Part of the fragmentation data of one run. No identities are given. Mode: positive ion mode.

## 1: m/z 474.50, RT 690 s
strong (>30%): 307.241 325.255 335.238 341.017 353.249 428.281 430.293 446.293 464.302 465.308
medium (5-30%): 147.069 207.035 221.087 253.196 305.216 308.250 317.226 326.260 336.244 337.253 342.019 354.255 355.266 369.124 371.262 410.268 429.089 429.288 430.095 445.130 446.121 447.297 448.306 460.254 464.149 466.314

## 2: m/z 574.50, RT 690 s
strong (>30%): 524.233 525.256 540.208 541.315 542.222 543.198 547.271 551.253 552.240 555.248 557.092 557.263 558.321 559.231 562.298 563.263 567.250 569.295 571.122 571.284 571.308
medium (5-30%): 112.892 249.144 371.108 557.403 572.383

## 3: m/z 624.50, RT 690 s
strong (>30%): 355.064 610.175 611.178 612.180
medium (5-30%): 147.064 177.110 221.082 266.999 270.113 281.052 295.100 345.142 356.069 357.064 358.071 371.110 407.272 540.213 585.358 601.271 601.367 602.356 604.296 605.253 605.313 607.309 608.390 609.329 613.176 613.338 614.158 616.136 616.189 618.343 619.341 621.242

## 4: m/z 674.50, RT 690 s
strong (>30%): 217.119 341.024 460.255 547.285 618.321 653.333 657.338 661.319 667.321
medium (5-30%): 136.076 403.706 429.095 548.287 588.634 588.954 612.311 619.320 643.355 657.237 666.334 668.334

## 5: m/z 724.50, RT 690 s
strong (>30%): 136.076 217.118 460.257 547.281 548.294 618.315 681.859 699.974 704.368 705.352 706.350 707.970 708.174 708.370 708.573
medium (5-30%): 373.224 461.248 626.306 699.764 702.389 704.565 705.170 711.353 715.351 717.360 719.362 720.432

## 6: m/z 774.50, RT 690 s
strong (>30%): 757.360 758.204 760.924 761.434 762.417 764.466 766.487 771.926
medium (5-30%): 281.048 429.080 540.211 541.205 542.204 680.352 753.355 754.421 755.430 756.391 757.889 758.265 758.348 758.426 759.220 759.435 760.236 760.543 761.234 761.945 763.209 765.950 768.352 768.510 769.378 771.327 771.400 772.917

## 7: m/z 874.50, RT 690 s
strong (>30%): 217.119 547.288 806.404 852.973 853.477
medium (5-30%): 218.123 373.222 460.254 618.322 705.357 706.356 807.398 853.976 871.950 872.450 872.953

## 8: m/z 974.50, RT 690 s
strong (>30%): 217.118 373.212 618.318 705.353 806.404 807.409 874.453 874.706 874.949 875.203 883.945 884.192 884.439 884.689 919.479 937.487 946.411 953.842 957.710 963.474 963.895 965.547
medium (5-30%): 502.253 879.709 880.215 883.690 903.936 940.183 957.561 957.892 964.079 964.930 967.498 967.753 970.439 971.931

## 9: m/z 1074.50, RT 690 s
strong (>30%): 1055.803 1056.064 1056.310 1056.552 1065.532 1065.781
medium (5-30%): 343.208 918.477 1006.495 1051.788 1052.306 1052.535 1054.031 1056.831 1057.069 1057.335 1058.614 1059.350 1060.659 1061.282 1061.547 1061.792 1062.054 1064.309 1065.264 1066.070 1066.275 1066.548 1067.016 1067.538 1070.511 1070.791 1071.017 1071.276 1072.021

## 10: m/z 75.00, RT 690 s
strong (>30%): 59.048
medium (5-30%): 50.010 51.026 53.000 53.037 56.051 70.065
weak (<5%): 60.044 61.026 61.040 65.037

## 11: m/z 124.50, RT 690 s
strong (>30%): 58.066 59.050 72.082 118.088
medium (5-30%): 55.056 56.052 59.071 65.037 70.063 73.065 77.039 78.043 79.057 80.049 81.038 91.054 92.058 93.042 95.052 104.108 107.083 109.012 114.091 115.061 117.067 119.092 120.083 121.029 121.094
weak (<5%): 55.933 57.057 60.043 69.069 83.047 83.066 84.960

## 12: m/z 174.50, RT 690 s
strong (>30%): 130.066 149.024
medium (5-30%): 65.041 67.054 69.070 79.056 84.960 88.021 91.056 93.066 104.045 105.073 109.102 112.896 115.059 117.072 128.064 131.065 131.087 132.076 133.060 135.044 142.065 143.072 145.063 146.060 149.122 150.028 152.062 159.072 160.100 161.100 163.042 170.098 171.153 172.077

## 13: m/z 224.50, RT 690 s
strong (>30%): 140.998 149.022 205.155 207.160 219.178 220.183
medium (5-30%): 55.053 57.071 69.071 77.036 79.052 91.053 93.068 107.084 121.027 121.062 125.097 125.993 129.069 130.063 133.101 137.095 145.103 159.064 161.095 177.052 181.157 183.102 190.076 203.052 204.133 207.026 211.110 214.175 217.105 222.177

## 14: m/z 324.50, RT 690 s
strong (>30%): 69.068 101.060 112.898 121.062 144.063 147.125 153.080 157.087 165.082 166.961 187.113 197.927 199.166 201.047 240.188 241.130 267.192 271.042 277.196 291.174 293.872 295.240 297.181 301.149 305.113 307.088 310.207 311.148 311.190 314.202 317.109 317.211 318.220 319.084
medium (5-30%): 143.089 151.100

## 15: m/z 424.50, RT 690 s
strong (>30%): 149.023 185.129 212.839 221.090 251.110 293.197 295.104 307.248 315.079 325.258 335.237 337.253 341.010 353.248 355.272 371.261 401.216 403.244 405.217 406.247 407.177 409.197 410.202 411.195 412.293 413.228 413.288 415.166 417.161
medium (5-30%): 147.069 147.118 173.140 199.149 219.138 222.088 411.279

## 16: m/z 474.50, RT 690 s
strong (>30%): 307.242 325.253 335.234 353.250 428.278 430.292 446.291 464.303 465.307
medium (5-30%): 147.064 197.130 207.034 251.178 253.194 269.189 308.243 317.226 326.258 336.237 341.021 342.017 343.261 354.250 371.261 410.272 412.289 429.087 429.284 431.300 445.117 446.124 447.292 448.301 462.288 466.315 471.139

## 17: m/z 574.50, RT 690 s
strong (>30%): 235.111 511.262 524.241 525.234 526.254 540.205 547.286 551.243 552.258 553.266 554.232 556.230 560.326 561.308 562.222 563.220 563.285 565.281 567.242 569.311
medium (5-30%): 114.894 133.088 283.143 371.267 542.213 548.296 561.247 568.242

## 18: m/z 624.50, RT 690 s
strong (>30%): 355.076 610.189 611.189 612.184
medium (5-30%): 73.046 147.069 221.084 239.110 267.001 268.005 281.054 282.054 296.070 345.143 356.072 357.068 391.279 415.038 416.034 542.227 601.336 602.310 602.379 607.360 609.318 611.282 613.179 613.256 613.332 614.325 616.157 619.390 619.888 620.161 621.298 621.347

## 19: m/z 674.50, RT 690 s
strong (>30%): 217.120 429.089 460.250 547.283 618.314 667.331
medium (5-30%): 263.139 548.286 588.618 589.293 612.292 612.628 612.975 651.359 661.335 661.823 663.418 664.397 669.314 672.656

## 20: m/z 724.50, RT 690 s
strong (>30%): 217.118 447.238 460.246 547.280 548.286 608.297 618.317 625.981 703.600 704.340 705.351 706.358 709.349 715.350
medium (5-30%): 136.075 461.277 602.636 619.318 681.855 703.368 707.761 707.970 708.167 708.366 711.343

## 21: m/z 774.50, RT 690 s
strong (>30%): 687.332 730.453 754.876 755.398 756.378 757.397 758.212 759.225 760.207 760.373 760.929 761.226 761.430 761.944 762.243 762.424 764.459 765.334 766.513
medium (5-30%): 281.044 601.157 729.447 731.467 752.465 754.376 757.365 758.277 758.372 759.372 763.491 768.498 770.359 771.454 772.340 772.935

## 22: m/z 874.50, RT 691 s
strong (>30%): 217.118 547.281 705.351 806.401 853.472 871.949 872.448
medium (5-30%): 218.121 373.218 460.249 618.318 706.349 807.401 852.970 853.970 872.947

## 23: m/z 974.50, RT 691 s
strong (>30%): 217.119 502.253 806.409 864.916 874.187 874.447 874.697 874.952 880.197 880.437 883.678 883.943 884.188 884.447 884.701 884.947 952.465 953.878 954.445 955.270 956.162 961.973 963.536 966.564 968.994 972.616
medium (5-30%): 618.322 875.194 929.415 955.446 958.864 959.465 963.449

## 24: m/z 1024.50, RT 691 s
strong (>30%): 247.108 640.369 746.395 884.956 885.207 894.199 894.453 1000.517 1001.028 1004.485 1005.536 1006.792 1008.530 1010.519 1011.406 1011.767 1012.212 1012.838 1014.567 1014.747 1015.593 1018.549 1019.044 1019.744 1019.937 1020.914 1021.525 1022.229 1022.537 1022.689

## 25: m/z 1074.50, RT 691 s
strong (>30%): 1055.809 1056.071 1056.319 1056.572 1056.819 1057.069 1065.800 1066.053
medium (5-30%): 343.208 1046.538 1053.544 1057.314 1057.557 1058.430 1061.290 1061.556 1061.798 1062.072 1062.307 1062.549 1065.285 1065.545 1066.306 1066.557 1066.812 1067.057 1068.981 1071.045 1071.299 1071.547 1071.785 1072.540

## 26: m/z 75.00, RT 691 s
strong (>30%): 59.050
medium (5-30%): 53.002 53.040 55.053 57.068 60.080 61.037 69.044
weak (<5%): 60.047

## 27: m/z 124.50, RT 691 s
strong (>30%): 58.066 59.050 65.039 118.087
medium (5-30%): 51.023 53.041 55.055 56.048 59.073 61.033 69.072 70.065 71.068 71.955 72.081 73.070 77.041 80.049 84.047 84.963 86.097 87.071 91.057 93.058 100.074 103.054 104.108 106.065 107.061 108.076 109.014 114.091 115.056 117.056 121.026 122.092

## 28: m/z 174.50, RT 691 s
strong (>30%): 130.061 135.043 149.022 151.107
medium (5-30%): 65.039 67.054 73.062 77.037 83.046 91.055 92.050 93.067 105.070 107.082 115.053 117.054 118.066 121.030 125.100 127.126 128.062 129.034 133.067 133.101 135.103 141.958 144.063 150.027 157.101 159.088 162.111 163.037 163.118 167.060 170.094 172.089

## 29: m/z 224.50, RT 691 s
strong (>30%): 149.023 159.064 177.057 203.062 205.157 214.087 219.176
medium (5-30%): 69.070 91.054 95.086 107.085 119.045 119.087 121.065 131.080 133.097 135.117 143.069 151.121 155.074 158.027 165.058 166.065 173.077 179.147 181.117 181.160 183.112 199.170 204.053 206.163 207.170 211.126 217.112 220.183 222.106

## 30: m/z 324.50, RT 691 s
strong (>30%): 112.897 133.087 149.104 165.077 177.116 185.123 197.927 215.029 273.224 301.144 307.240 311.080 311.217 313.161 317.132 319.133 319.198 321.199
medium (5-30%): 111.114 114.894 121.102 122.924 130.048 159.077 187.100 201.045 212.849 253.175 283.174 285.181 287.150 303.199 309.101 309.214 314.242 321.910

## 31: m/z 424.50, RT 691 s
strong (>30%): 112.896 185.115 207.034 213.162 221.085 295.101 297.259 315.077 319.239 325.252 337.248 341.017 353.247 355.268 356.260 403.269 405.218 407.190 409.199 411.205 412.285 413.276 415.165 415.199
medium (5-30%): 133.095 147.062 147.117 149.024 241.162 265.190 293.190 297.111 307.248 411.275 413.153 417.328

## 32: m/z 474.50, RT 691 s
strong (>30%): 307.241 325.253 335.235 353.250 428.279 446.291 464.300 465.303
medium (5-30%): 199.147 209.128 211.150 221.082 241.154 253.196 269.190 293.202 305.217 308.244 317.228 326.255 336.239 337.254 341.019 354.252 371.259 410.265 412.278 429.091 429.281 430.298 445.123 446.128 447.293 448.296 466.311 467.318

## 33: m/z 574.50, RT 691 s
strong (>30%): 353.257 460.254 524.244 525.241 526.249 540.217 547.281 553.222 553.275 554.227 559.359 566.354 569.192
medium (5-30%): 221.082 355.245 542.214 551.205 555.192 556.250 557.287 558.104 560.238 560.301 564.361 566.185 568.314 569.228 569.297 569.323

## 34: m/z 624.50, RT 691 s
strong (>30%): 221.084 355.071 610.181 611.184 612.181 618.322
medium (5-30%): 147.064 267.010 281.048 345.153 356.073 357.076 402.984 429.238 540.202 542.254 601.174 601.306 602.154 602.373 603.271 606.337 607.349 607.371 608.370 611.318 613.185 614.167 615.321 616.302 616.394 619.369 620.418 621.256 621.334 622.251

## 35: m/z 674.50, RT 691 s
strong (>30%): 136.075 221.083 341.021 429.089 431.092 540.211 547.273 548.281 618.315 659.333 661.332 663.419 667.331 668.323 671.208
medium (5-30%): 266.997 274.109 355.070 460.251 612.302 624.819 643.364 652.378 657.343 669.318 670.344

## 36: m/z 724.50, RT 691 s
strong (>30%): 217.115 343.212 547.287 618.315 704.377 705.344 707.966 708.363 708.562 720.361
medium (5-30%): 136.074 415.244 460.252 548.284 681.857 682.336 690.372 701.380 703.557 704.550 704.711 706.348 707.434 707.764 708.165 711.353 715.357 720.014

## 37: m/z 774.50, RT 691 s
strong (>30%): 755.383 757.389 758.215 758.405 759.367 759.418 760.936 761.427 761.933 762.432 766.515 768.251 771.912 772.402
medium (5-30%): 184.075 221.085 281.048 646.376 717.348 752.412 754.401 756.846 760.211 763.499 764.006 767.317 768.361 769.520 771.383 771.449

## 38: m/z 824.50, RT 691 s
strong (>30%): 809.457 809.957 810.459
medium (5-30%): 341.214 343.208 734.913 810.964 811.450 816.178 817.449 818.412 820.443 820.953 821.463
weak (<5%): 217.120 228.131 454.306 615.840 626.326 678.379 801.406 803.329 806.398 815.681 815.934 821.952

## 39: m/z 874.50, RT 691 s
strong (>30%): 217.118 547.284 705.355 806.403 852.972 853.473 871.951 872.450
medium (5-30%): 218.121 373.218 460.251 618.320 807.397 853.975 872.949

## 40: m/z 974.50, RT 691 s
strong (>30%): 217.117 502.244 618.313 874.191 874.442 874.703 874.957 875.203 879.680 883.925 884.203 884.445 884.696 884.965 885.213 911.174 951.228 951.556 953.454 953.739 955.419 955.472 955.541 960.218 960.475 960.931 962.037 962.249 964.989 965.493 966.538 969.852 972.315

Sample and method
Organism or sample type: Homo sapiens
Instrument: TripleTOF 5600+
Sample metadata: method: SWATH positive mode; clinical group: NASH without carcinoma; material: serum
Project: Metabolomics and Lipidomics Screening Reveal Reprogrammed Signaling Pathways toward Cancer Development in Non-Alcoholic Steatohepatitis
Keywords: NASH, HCC, Cancer, Metabolomics
